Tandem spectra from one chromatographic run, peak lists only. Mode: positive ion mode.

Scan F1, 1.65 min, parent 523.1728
# top, over 60%
265.0829
# high, 25 to 60%
267.0992,281.0777
# mid, 5 to 25%
245.1135,266.0877,299.0906,371.1034,380.1109,411.1349,498.4849

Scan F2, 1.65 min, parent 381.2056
# top, over 60%
313.1412
# high, 25 to 60%
371.1069
# mid, 5 to 25%
147.0381,155.0878,248.0600,257.0794,275.0797,361.0335,379.0683,381.2063

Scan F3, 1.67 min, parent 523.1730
# top, over 60%
265.0834
# high, 25 to 60%
267.0991,281.0790
# mid, 5 to 25%
163.1496,229.0812,259.0980,266.0887,299.0939,411.1320,521.1316

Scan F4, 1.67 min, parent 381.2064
# top, over 60%
313.1444
# high, 25 to 60%
248.0572,314.1507,371.1036
# mid, 5 to 25%
215.0723,257.0830,266.0718,271.0948,285.0423,381.2053

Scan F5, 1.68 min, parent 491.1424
# top, over 60%
265.0842
# high, 25 to 60%
259.0954,260.0981
# mid, 5 to 25%
229.0861,230.0511,230.0927,251.0706,266.0813,267.0986,386.1067

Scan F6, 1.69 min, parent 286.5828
# top, over 60%
229.0854
# high, 25 to 60%
257.0680,266.0732,274.0906,275.0764
# mid, 5 to 25%
90.9790,109.0988,230.2837,274.0507,285.0440

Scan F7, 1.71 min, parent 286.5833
# top, over 60%
229.0850
# high, 25 to 60%
266.0696,275.0768
# mid, 5 to 25%
175.0359,213.0537,223.0576,257.0862,264.1458,266.2274,267.0456

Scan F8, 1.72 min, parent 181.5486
# top, over 60%
159.9692
# high, 25 to 60%
141.9587,177.0496
# mid, 5 to 25%
97.9680,123.0452,128.0624,151.0409,152.0298,160.0365,161.0297

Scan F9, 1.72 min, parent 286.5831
# top, over 60%
229.0832,275.0758
# high, 25 to 60%
175.0407,266.0703,284.0816
# mid, 5 to 25%
157.0887,179.0418,185.8435,201.0537,211.0788

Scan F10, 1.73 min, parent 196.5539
# top, over 60%
161.0345,170.0406
# high, 25 to 60%
152.0304,179.0470,182.0529,184.0551,193.0559
# mid, 5 to 25%
129.0683,134.0195,143.0237

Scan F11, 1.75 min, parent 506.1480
# top, over 60%
281.0778
# high, 25 to 60%
251.0680,259.0953
# mid, 5 to 25%
229.0836,260.1003,269.0804,282.0814,299.0876
# low, up to 5%
229.0484,252.0781

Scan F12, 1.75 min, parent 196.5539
# top, over 60%
152.0294,161.0367,170.0410,193.0592
# high, 25 to 60%
143.0260,179.0430
# mid, 5 to 25%
153.0325,173.0432,175.0451,182.0537

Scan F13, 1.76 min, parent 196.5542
# top, over 60%
161.0373,170.0408
# high, 25 to 60%
143.0242,152.0288,193.0545
# mid, 5 to 25%
89.9600,173.0408,176.0417,179.0448,182.0499

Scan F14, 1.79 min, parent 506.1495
# top, over 60%
281.0780
# high, 25 to 60%
251.0674,259.0970
# mid, 5 to 25%
229.0884,252.0724,269.0725,282.0809,299.0910
# low, up to 5%
260.0996,401.1135

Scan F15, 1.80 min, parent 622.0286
# top, over 60%
622.0361
# high, 25 to 60%
386.1122
# mid, 5 to 25%
254.9305,259.0954,287.9500,297.0575,305.0853,371.3351,539.9921,579.9538

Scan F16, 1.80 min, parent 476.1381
# top, over 60%
251.0670
# high, 25 to 60%
229.0847
# mid, 5 to 25%
252.0684,269.0780
# low, up to 5%
175.0383,189.0553,230.0870,245.1129,257.0625,371.1000

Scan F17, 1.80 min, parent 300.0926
# top, over 60%
175.0409
# high, 25 to 60%
147.0434,229.0857,231.1019,287.0750
# mid, 5 to 25%
176.0401,230.0861,241.1360,266.0536,288.0784

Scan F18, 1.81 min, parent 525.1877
# top, over 60%
265.0834
# high, 25 to 60%
267.0992,281.0777
# mid, 5 to 25%
266.0863,268.1098,282.0785,285.1107,299.0842
# low, up to 5%
315.1039,387.1119

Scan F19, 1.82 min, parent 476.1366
# top, over 60%
251.0685
# high, 25 to 60%
229.0854
# mid, 5 to 25%
230.0900,252.0735,269.0799
# low, up to 5%
175.0400,189.0521,245.1221,251.0190,266.0686

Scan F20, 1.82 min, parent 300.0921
# top, over 60%
175.0379
# high, 25 to 60%
147.0400,229.0892,241.1426
# mid, 5 to 25%
166.9620,196.0617,230.0589,231.1000,239.9704,289.0469

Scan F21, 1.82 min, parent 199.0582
# top, over 60%
176.0383,197.0553
# high, 25 to 60%
119.8480,123.0795,125.0545,135.9471,139.0197,173.0519,177.0014,188.0594

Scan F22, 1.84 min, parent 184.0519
# top, over 60%
141.9584,161.0365
# high, 25 to 60%
97.9687,159.9692,170.0404,182.0489
# mid, 5 to 25%
128.9521,152.0328,169.0451,179.0488

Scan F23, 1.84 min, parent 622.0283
# top, over 60%
622.0305
# high, 25 to 60%
386.1125
# mid, 5 to 25%
260.0942,266.0705,272.0649,380.1170,387.1111,393.2903,406.0640,493.1396

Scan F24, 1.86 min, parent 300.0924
# top, over 60%
175.0376
# high, 25 to 60%
231.0985
# mid, 5 to 25%
131.0479,163.0742,187.0413,189.0494,259.1006,281.0862,285.0564,297.0549

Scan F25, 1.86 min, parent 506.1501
# top, over 60%
281.0781
# high, 25 to 60%
251.0679,259.0974
# mid, 5 to 25%
229.0864,252.0724,260.0997,269.0778,282.0846,299.0851
# low, up to 5%
300.0913

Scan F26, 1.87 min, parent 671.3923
# top, over 60%
349.1425
# high, 25 to 60%
345.2383,346.2407,350.1435
# mid, 5 to 25%
81.0310,125.0567,203.1818,243.1736,244.1768,259.0908

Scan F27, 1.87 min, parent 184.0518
# top, over 60%
141.9571,161.0374
# high, 25 to 60%
97.9671,113.9627,159.9663,160.0165,170.0377,182.0525
# mid, 5 to 25%
106.0219,150.0309

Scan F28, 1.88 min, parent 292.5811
# top, over 60%
251.0677
# mid, 5 to 25%
252.0703,269.0802
# low, up to 5%
229.0862,275.0739,290.0765

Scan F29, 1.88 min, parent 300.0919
# top, over 60%
175.0381
# high, 25 to 60%
176.0375,231.0966
# mid, 5 to 25%
149.0525,160.0334,187.0358,213.0563,230.0874,243.1706,281.9015

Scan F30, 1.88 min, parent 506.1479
# top, over 60%
281.0784
# high, 25 to 60%
251.0672,259.0976
# mid, 5 to 25%
229.0851,260.0980,269.0776,282.0815,299.0876
# low, up to 5%
265.0861,300.0913

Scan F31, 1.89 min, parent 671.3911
# top, over 60%
345.2389,349.1406
# high, 25 to 60%
350.1443
# mid, 5 to 25%
81.0322,125.0573,243.1693,346.2421,347.2501
# low, up to 5%
244.1712,351.1432

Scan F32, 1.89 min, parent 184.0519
# top, over 60%
141.9577,159.9690,161.0353,170.0419
# high, 25 to 60%
97.9679,113.9626,123.0461,133.0381,152.0330,157.0636

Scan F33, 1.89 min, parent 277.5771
# top, over 60%
275.0771
# high, 25 to 60%
229.0856,260.0980,266.0698
# mid, 5 to 25%
109.1016,192.1353,256.0401,257.0633,259.0916,265.0425

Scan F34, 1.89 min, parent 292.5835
# top, over 60%
251.0678
# mid, 5 to 25%
252.0718,269.0796,270.0817
# low, up to 5%
214.0534,237.1051,250.9631,253.0747,275.1401

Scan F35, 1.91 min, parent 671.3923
# top, over 60%
345.2401,349.1403
# mid, 5 to 25%
183.1002,243.1711,346.2437,350.1442
# low, up to 5%
81.0317,125.0586,244.1780,327.1624

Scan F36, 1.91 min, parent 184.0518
# top, over 60%
141.9573,159.9704,161.0351
# high, 25 to 60%
97.9677,113.9628,170.0428,173.0473
# mid, 5 to 25%
155.0875,182.0528,184.0496

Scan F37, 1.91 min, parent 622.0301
# top, over 60%
622.0281
# high, 25 to 60%
401.1132
# mid, 5 to 25%
229.0915,281.0835,306.0047,361.2244,402.1105,506.1440,506.6506,540.0032

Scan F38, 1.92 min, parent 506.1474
# top, over 60%
281.0790
# high, 25 to 60%
251.0695,259.0969
# mid, 5 to 25%
229.0865,260.1021,265.0823,269.0775,299.0896
# low, up to 5%
252.0695,282.0843

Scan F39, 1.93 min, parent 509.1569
# top, over 60%
281.0778
# high, 25 to 60%
251.0672
# mid, 5 to 25%
252.0715,269.0777,282.0828,299.0885
# low, up to 5%
253.0708,265.0833,283.0856,300.0954

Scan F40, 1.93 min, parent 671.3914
# top, over 60%
349.1414
# high, 25 to 60%
345.2436
# mid, 5 to 25%
81.0297,125.0570,163.1520,243.1731,346.2434,350.1454
# low, up to 5%
321.1019,351.1481

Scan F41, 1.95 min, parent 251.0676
# top, over 60%
251.0665
# mid, 5 to 25%
98.9802,195.0655
# low, up to 5%
97.0664,135.0802,188.9060,211.0423,227.0690,233.0470,243.0242

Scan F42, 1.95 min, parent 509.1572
# top, over 60%
281.0781
# high, 25 to 60%
251.0684
# mid, 5 to 25%
252.0729,269.0796,282.0817,299.0896
# low, up to 5%
283.0901,300.0907

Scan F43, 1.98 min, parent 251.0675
# top, over 60%
251.0661
# low, up to 5%
116.9308,132.1044,134.9442,158.9950,195.0602,223.0885,233.1218,236.0935,241.0769

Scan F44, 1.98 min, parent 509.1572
# top, over 60%
281.0781
# high, 25 to 60%
251.0673
# mid, 5 to 25%
252.0709,269.0786,282.0822,299.0877
# low, up to 5%
283.0843,300.0876,401.1106

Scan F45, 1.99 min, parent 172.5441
# top, over 60%
150.0134
# high, 25 to 60%
132.0049,170.0395
# mid, 5 to 25%
89.9587,102.0493,131.0070,134.0200,137.0237,141.0655,152.0276

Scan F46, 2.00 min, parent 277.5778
# top, over 60%
275.0759
# high, 25 to 60%
229.0894,259.0998,265.0860
# mid, 5 to 25%
187.0300,227.0685,245.1216,255.0871,259.0502,274.0787

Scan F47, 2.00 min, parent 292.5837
# top, over 60%
251.0681
# mid, 5 to 25%
252.0715,269.0779
# low, up to 5%
198.0638,228.2243,253.0751,270.0833,281.0762,290.0801

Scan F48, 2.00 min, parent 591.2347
# top, over 60%
349.1409
# high, 25 to 60%
81.0321,243.1711
# mid, 5 to 25%
229.0821,266.0708,345.2412,346.2430,350.1433,371.1076,476.1386

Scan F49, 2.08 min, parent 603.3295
# top, over 60%
345.2413,349.1414
# high, 25 to 60%
81.0300,243.1714
# mid, 5 to 25%
125.0561,281.0732,327.1546,346.2423,347.2450,386.1070

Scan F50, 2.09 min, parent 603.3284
# top, over 60%
345.2383,349.1406
# high, 25 to 60%
125.0567,243.1709
# mid, 5 to 25%
81.0301,281.0779,327.1593,346.2432,350.1486,386.1062

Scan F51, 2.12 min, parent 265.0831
# top, over 60%
265.0841
# mid, 5 to 25%
81.0710,141.9731,177.0232,177.0430,189.0443,200.0593,208.0780,229.0214,231.0925

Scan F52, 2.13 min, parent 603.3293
# top, over 60%
345.2402,349.1404
# high, 25 to 60%
243.1716
# mid, 5 to 25%
81.0298,125.0565,244.1774,281.0777,346.2433,350.1486,386.1110

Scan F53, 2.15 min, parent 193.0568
# top, over 60%
161.0334,170.0416
# high, 25 to 60%
135.0423,143.0264,152.0297
# mid, 5 to 25%
116.0024,116.0601,128.0603,150.0136,193.0562

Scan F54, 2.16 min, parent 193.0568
# top, over 60%
161.0374
# high, 25 to 60%
135.0466,143.0246,150.0311,152.0259,155.0836,160.0148,170.0393
# mid, 5 to 25%
116.9625,169.0613

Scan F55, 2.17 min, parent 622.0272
# top, over 60%
622.0278
# mid, 5 to 25%
213.0552,229.0463,229.0859,254.9349,259.0938,297.0394,303.0489,506.1440,506.6505

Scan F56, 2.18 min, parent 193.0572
# top, over 60%
135.0428,152.0322,155.0846,160.0099
# high, 25 to 60%
123.9456,130.0767,143.0254,161.0328,176.0255,181.9582

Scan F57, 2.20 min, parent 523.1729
# top, over 60%
265.0844,281.0787
# high, 25 to 60%
267.0969
# mid, 5 to 25%
259.0950,266.0829,268.1032,280.1350,401.1236,416.1455,521.1414

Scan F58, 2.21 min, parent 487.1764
# top, over 60%
259.0964
# mid, 5 to 25%
229.0473,229.0860,260.0974
# low, up to 5%
189.0524,205.0506,213.0537,217.0489,217.0851,231.0645

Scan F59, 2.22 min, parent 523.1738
# top, over 60%
265.0835
# high, 25 to 60%
267.0964,281.0803
# mid, 5 to 25%
81.0708,229.0831,245.1148,266.0855,369.0993,371.1017,405.1170

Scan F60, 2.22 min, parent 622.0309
# top, over 60%
622.0279
# high, 25 to 60%
506.1349
# mid, 5 to 25%
229.0836,259.1055,281.0755,365.1132,374.0997,377.1034,377.2247,393.2864

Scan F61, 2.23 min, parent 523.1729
# top, over 60%
265.0823
# high, 25 to 60%
267.1004,281.0786
# mid, 5 to 25%
266.0900,268.1039,282.0833,283.0918,299.0829,401.1113,411.1366

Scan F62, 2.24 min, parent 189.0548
# top, over 60%
97.9673,189.0562
# high, 25 to 60%
87.0420,113.9843,124.9590,134.9823,149.0563,165.9797,167.9799,176.0397

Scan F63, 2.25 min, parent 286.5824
# top, over 60%
229.0836,266.0725,275.0782
# high, 25 to 60%
211.0784,253.1147,257.0712,278.0750
# mid, 5 to 25%
153.0676,175.0395,249.0885

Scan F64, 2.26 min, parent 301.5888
# top, over 60%
281.0706,290.0808
# high, 25 to 60%
229.0896,259.0995,272.0665
# mid, 5 to 25%
176.0414,232.1005,243.0274,270.0176,277.0920

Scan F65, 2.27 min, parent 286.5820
# top, over 60%
229.0845,266.0698,275.0746
# high, 25 to 60%
257.0662
# mid, 5 to 25%
176.0554,187.1174,191.1502,228.0390,243.1030,273.0596

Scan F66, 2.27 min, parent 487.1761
# top, over 60%
259.0962
# mid, 5 to 25%
227.0686,229.0490,229.0866,243.1010,260.1000
# low, up to 5%
201.0521,217.0469,281.0733,386.1118

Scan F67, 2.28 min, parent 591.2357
# top, over 60%
349.1402
# high, 25 to 60%
345.2379,350.1434
# mid, 5 to 25%
259.0992,266.0757,267.1079,268.0977,363.1156,371.1016,476.1340

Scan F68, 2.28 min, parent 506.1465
# top, over 60%
281.0791
# high, 25 to 60%
251.0674,259.0976
# mid, 5 to 25%
229.0844,230.0898,269.0780,282.0794,299.0901
# low, up to 5%
260.1077,401.1154

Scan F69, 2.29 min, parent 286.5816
# top, over 60%
229.0876,275.0732
# high, 25 to 60%
266.0698
# mid, 5 to 25%
132.9593,161.0343,175.0384,182.0690,249.1810,257.0626,265.9424

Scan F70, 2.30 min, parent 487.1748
# top, over 60%
259.0958
# mid, 5 to 25%
189.0542,229.0495,229.0870,243.1019,260.0967
# low, up to 5%
201.0517,217.0504,227.0718,244.0728

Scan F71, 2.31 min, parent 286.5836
# top, over 60%
229.0865,275.0766
# high, 25 to 60%
266.0721
# mid, 5 to 25%
81.0328,159.0444,161.0363,201.0575,227.0032,269.0475,274.0819

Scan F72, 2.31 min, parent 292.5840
# top, over 60%
251.0675
# mid, 5 to 25%
252.0691,269.0789
# low, up to 5%
253.0739,270.0874,281.0785,290.0831

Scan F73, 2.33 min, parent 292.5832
# top, over 60%
251.0680
# high, 25 to 60%
269.0786
# mid, 5 to 25%
252.0743,281.0745
# low, up to 5%
191.1035,213.0537,229.0839,252.0440,270.0852,280.0131

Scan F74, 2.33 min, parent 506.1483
# top, over 60%
281.0793
# high, 25 to 60%
251.0677,259.0978
# mid, 5 to 25%
229.0830,269.0772,282.0809,299.0874
# low, up to 5%
229.0467,252.0700,260.0968

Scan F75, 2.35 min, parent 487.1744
# top, over 60%
259.0962
# mid, 5 to 25%
229.0471,229.0865,260.1013
# low, up to 5%
201.0520,217.0506,227.0677,228.0765,230.0910,243.1059

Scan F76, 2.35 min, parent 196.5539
# top, over 60%
161.0350,170.0399
# high, 25 to 60%
152.0303,179.0441,193.0566
# mid, 5 to 25%
134.0228,143.0210,150.0150,167.0320,182.0515

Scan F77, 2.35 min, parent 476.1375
# top, over 60%
251.0670
# high, 25 to 60%
229.0852
# mid, 5 to 25%
245.1145,252.0738,269.0789,371.1022
# low, up to 5%
175.0420,189.0531,230.0885,246.1193

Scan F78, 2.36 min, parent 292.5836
# top, over 60%
251.0672
# mid, 5 to 25%
252.0721,269.0775
# low, up to 5%
243.0655,253.0796,270.0746,281.0706,290.0809

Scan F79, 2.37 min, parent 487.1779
# top, over 60%
259.0962
# mid, 5 to 25%
227.0673,229.0500,229.0841,245.1166,260.1008
# low, up to 5%
189.0547,205.0526,230.0527,243.1013

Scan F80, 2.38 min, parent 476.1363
# top, over 60%
251.0672
# high, 25 to 60%
229.0849
# mid, 5 to 25%
252.0695,269.0789
# low, up to 5%
230.0877,245.1170,371.1020

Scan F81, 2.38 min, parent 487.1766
# top, over 60%
259.0961
# mid, 5 to 25%
229.0462,229.0871,260.1020
# low, up to 5%
201.0537,217.0468,227.0713,230.0860,243.1024,244.0748

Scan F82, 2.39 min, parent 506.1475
# top, over 60%
281.0784
# high, 25 to 60%
251.0677,259.0960
# mid, 5 to 25%
229.0847,252.0715,269.0792,282.0820,299.0890,401.1127
# low, up to 5%
265.0895

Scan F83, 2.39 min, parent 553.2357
# top, over 60%
327.1581
# high, 25 to 60%
328.1613
# mid, 5 to 25%
203.1789,255.0642,258.0859,259.0921,264.0704,285.1118,322.1516,507.6514

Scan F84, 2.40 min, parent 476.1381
# top, over 60%
251.0676
# high, 25 to 60%
229.0840
# mid, 5 to 25%
252.0716,266.0674,269.0779
# low, up to 5%
230.0920,245.1172,371.1039

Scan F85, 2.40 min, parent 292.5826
# top, over 60%
251.0677
# mid, 5 to 25%
252.0701,269.0773,281.0735
# low, up to 5%
268.0637,272.0676,277.0834

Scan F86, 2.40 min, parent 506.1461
# top, over 60%
281.0777
# high, 25 to 60%
251.0674,259.0967
# mid, 5 to 25%
229.0872,260.0984,269.0748,282.0833,299.0893
# low, up to 5%
230.0871,252.0701

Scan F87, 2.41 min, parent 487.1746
# top, over 60%
259.0957
# mid, 5 to 25%
229.0854,243.0954,260.0991
# low, up to 5%
189.0552,205.0476,227.0678,229.0471,230.0898,371.1049

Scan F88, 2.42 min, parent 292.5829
# top, over 60%
251.0688
# mid, 5 to 25%
252.0715,269.0780
# low, up to 5%
131.0006

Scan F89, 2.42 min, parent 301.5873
# top, over 60%
281.0770,290.0789
# high, 25 to 60%
168.0529,175.0366,229.0808,243.0953,259.0986,272.0685
# mid, 5 to 25%
133.0971,143.0134

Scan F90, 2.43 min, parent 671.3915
# top, over 60%
349.1402
# high, 25 to 60%
243.1701,345.2393,350.1447
# mid, 5 to 25%
81.0312,125.0579,261.1788,346.2434
# low, up to 5%
133.1035,351.1458

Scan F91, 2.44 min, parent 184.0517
# top, over 60%
113.9626,141.9577,161.0356
# high, 25 to 60%
97.9712,159.9698,170.0442,173.0433,177.9831,179.0447,182.0495

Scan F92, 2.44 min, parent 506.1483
# top, over 60%
281.0780
# high, 25 to 60%
251.0677
# mid, 5 to 25%
229.0856,259.0959,269.0768,282.0815,299.0918
# low, up to 5%
252.0752,260.0994,265.0848

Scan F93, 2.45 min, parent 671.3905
# top, over 60%
349.1416
# high, 25 to 60%
345.2407
# mid, 5 to 25%
81.0303,125.0580,243.1714,244.1710,346.2421,347.2522,350.1451,351.1480

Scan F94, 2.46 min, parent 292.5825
# top, over 60%
251.0690
# mid, 5 to 25%
229.0877,252.0711,269.0763
# low, up to 5%
152.0332,202.0306,205.0150,233.0395,268.0667,275.0778

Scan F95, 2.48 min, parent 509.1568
# top, over 60%
281.0783
# high, 25 to 60%
251.0675
# mid, 5 to 25%
269.0791,282.0825,299.0890
# low, up to 5%
252.0697,265.0851,300.0896

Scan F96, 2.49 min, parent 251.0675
# top, over 60%
251.0674
# low, up to 5%
118.0740,133.1030,157.0997,163.0741,185.0521,207.1717,233.0690,235.0801,238.0970

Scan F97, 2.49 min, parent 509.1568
# top, over 60%
281.0778
# high, 25 to 60%
251.0685
# mid, 5 to 25%
252.0722,269.0786,282.0814,299.0881
# low, up to 5%
265.0825,300.0891,401.1117

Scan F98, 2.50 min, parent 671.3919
# top, over 60%
349.1393
# high, 25 to 60%
345.2393
# mid, 5 to 25%
81.0283,125.0562,183.0977,243.1734,244.1779,346.2383,350.1467,429.1183

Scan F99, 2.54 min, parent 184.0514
# top, over 60%
97.9656,113.9632,141.9623,143.0245,161.0377,170.0410
# high, 25 to 60%
159.0323,163.0214,175.0431,182.0560

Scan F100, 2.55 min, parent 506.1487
# top, over 60%
281.0790
# high, 25 to 60%
251.0684,259.0968
# mid, 5 to 25%
229.0844,260.0987,265.0848,269.0776,282.0807,299.0890
# low, up to 5%
252.0722

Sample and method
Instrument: maXis 4G
Study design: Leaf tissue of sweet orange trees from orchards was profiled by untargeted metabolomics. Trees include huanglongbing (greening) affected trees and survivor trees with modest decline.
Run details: run type: blank; method: maXis 4G LC-MS
Dataset: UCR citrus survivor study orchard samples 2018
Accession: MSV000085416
